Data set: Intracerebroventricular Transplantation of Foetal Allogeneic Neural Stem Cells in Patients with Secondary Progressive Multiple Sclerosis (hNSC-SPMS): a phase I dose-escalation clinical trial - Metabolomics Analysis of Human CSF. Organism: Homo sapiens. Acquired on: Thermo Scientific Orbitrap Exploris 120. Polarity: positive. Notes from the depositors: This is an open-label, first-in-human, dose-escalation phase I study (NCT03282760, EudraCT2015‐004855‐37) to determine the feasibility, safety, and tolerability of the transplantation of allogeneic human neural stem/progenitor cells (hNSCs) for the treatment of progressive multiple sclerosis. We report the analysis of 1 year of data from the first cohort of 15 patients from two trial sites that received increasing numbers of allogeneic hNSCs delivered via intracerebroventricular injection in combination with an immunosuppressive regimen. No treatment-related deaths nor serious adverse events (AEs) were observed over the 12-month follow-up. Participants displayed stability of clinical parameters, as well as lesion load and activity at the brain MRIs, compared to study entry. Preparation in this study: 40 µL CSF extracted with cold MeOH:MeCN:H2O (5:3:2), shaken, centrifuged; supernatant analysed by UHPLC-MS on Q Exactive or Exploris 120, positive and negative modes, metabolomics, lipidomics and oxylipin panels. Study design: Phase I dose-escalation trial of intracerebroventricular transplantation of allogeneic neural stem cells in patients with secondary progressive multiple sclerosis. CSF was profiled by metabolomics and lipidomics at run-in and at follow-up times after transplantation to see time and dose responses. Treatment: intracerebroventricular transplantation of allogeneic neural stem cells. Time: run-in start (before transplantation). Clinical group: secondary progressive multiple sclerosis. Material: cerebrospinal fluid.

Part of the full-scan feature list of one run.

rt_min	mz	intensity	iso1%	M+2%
0.15	466.817	7.5e4	-	-
0.17	485.812	9.5e4	-	-
0.17	79.997	4.9e4	-	-
0.19	292.376	1.6e5	-	-
0.20	255.376	1.1e5	-	-
0.21	112.520	8.3e4	-	-
0.25	101.012	7.7e4	-	-
0.26	259.402	5.8e4	-	-
0.26	110.522	1.3e5	-	-
0.26	275.889	1.2e5	-	-
0.30	114.017	4.6e4	-	-
0.31	303.884	1.9e5	-	-
0.32	291.378	4.5e4	-	-
0.33	110.522	1.4e5	-	-
0.34	187.960	4.6e4	-	-
0.34	204.967	1.0e5	-	-
0.35	149.956	2.3e5	-	-
0.37	227.983	4.6e4	-	-
0.38	266.884	1.0e5	-	-
0.39	99.014	4.3e5	-	-
0.39	101.011	8.1e4	-	-
0.39	112.520	5.9e4	-	-
0.42	101.012	8.2e4	-	-
0.43	110.522	1.1e5	-	-
0.44	373.105	4.5e4	-	-
0.47	99.014	4.2e5	-	-
0.47	110.522	1.1e5	-	-
0.47	236.939	6.8e4	-	-
0.48	101.012	7.1e4	-	-
0.48	252.886	5.5e4	-	-
0.50	110.522	1.1e5	-	-
0.51	163.940	4.9e4	-	-
0.51	174.977	4.5e4	-	-
0.54	177.967	5.2e4	-	-
0.54	217.003	4.6e4	-	-
0.56	99.014	4.1e5	-	-
0.56	101.012	6.5e4	-	-
0.56	112.520	5.6e4	-	-
0.57	169.977	4.8e4	-	-
0.57	110.522	1.1e5	-	-
0.59	143.997	3.4e5	-	-
0.59	233.618	3.3e5	-	-
0.59	90.028	2.1e5	-	-
0.59	97.534	1.1e5	-	-
0.59	103.053	5.6e5	-	-
0.59	104.542	5.0e5	-	-
0.59	97.552	4.4e5	-	-
0.59	75.032	3.3e5	-	-
0.59	99.034	3.0e5	-	-
0.59	317.072	2.9e5	58	-
0.59	91.024	2.4e5	-	-
0.59	97.053	2.3e5	-	-
0.59	140.526	1.8e5	-	-
0.59	70.514	1.6e5	-	-
0.59	280.993	1.4e5	-	-
0.59	242.995	1.3e5	-	-
0.59	138.511	9.9e4	-	-
0.59	104.035	6.3e4	-	-
0.60	257.977	8.0e5	-	-
0.60	110.542	6.8e5	-	-
0.60	88.023	5.4e5	-	-
0.60	139.527	5.4e5	-	-
0.60	84.960	4.8e5	-	-
0.60	255.939	4.5e5	19	-
0.60	82.022	3.5e5	-	-
0.60	200.973	3.5e5	22	-
0.60	111.012	2.8e5	-	-
0.60	118.035	2.6e5	-	-
0.60	136.008	2.5e5	-	-
0.60	280.563	2.1e5	-	-
0.60	147.516	2.1e5	-	-
0.60	134.045	2.1e5	-	-
0.60	242.623	2.0e5	-	-
0.60	245.995	1.9e5	-	-
0.60	97.992	1.9e5	-	-
0.60	182.963	1.8e5	-	-
0.60	282.031	1.8e5	-	-
0.60	127.003	1.7e5	-	-
0.60	273.950	1.7e5	-	-
0.60	92.541	1.7e5	-	-
0.60	109.561	1.6e5	-	-
0.60	250.612	1.5e5	-	-
0.60	93.034	1.4e5	-	-
0.60	231.035	1.3e5	-	-
0.60	79.520	1.3e5	-	-
0.60	88.521	1.3e5	-	-
0.60	244.053	1.3e5	-	-
0.60	144.992	1.3e5	-	-
0.60	260.010	1.2e5	-	-
0.60	87.534	1.2e5	-	-
0.60	172.039	1.1e5	-	-
0.60	86.044	1.1e5	-	-
0.60	129.979	1.0e5	-	-
0.60	303.027	1.0e5	-	-
0.60	296.966	9.6e4	-	-
0.60	75.029	9.1e4	-	-
0.60	259.975	8.5e4	-	-
0.60	243.554	8.1e4	-	-
0.60	111.043	6.4e4	-	-
0.60	226.987	6.3e4	-	-
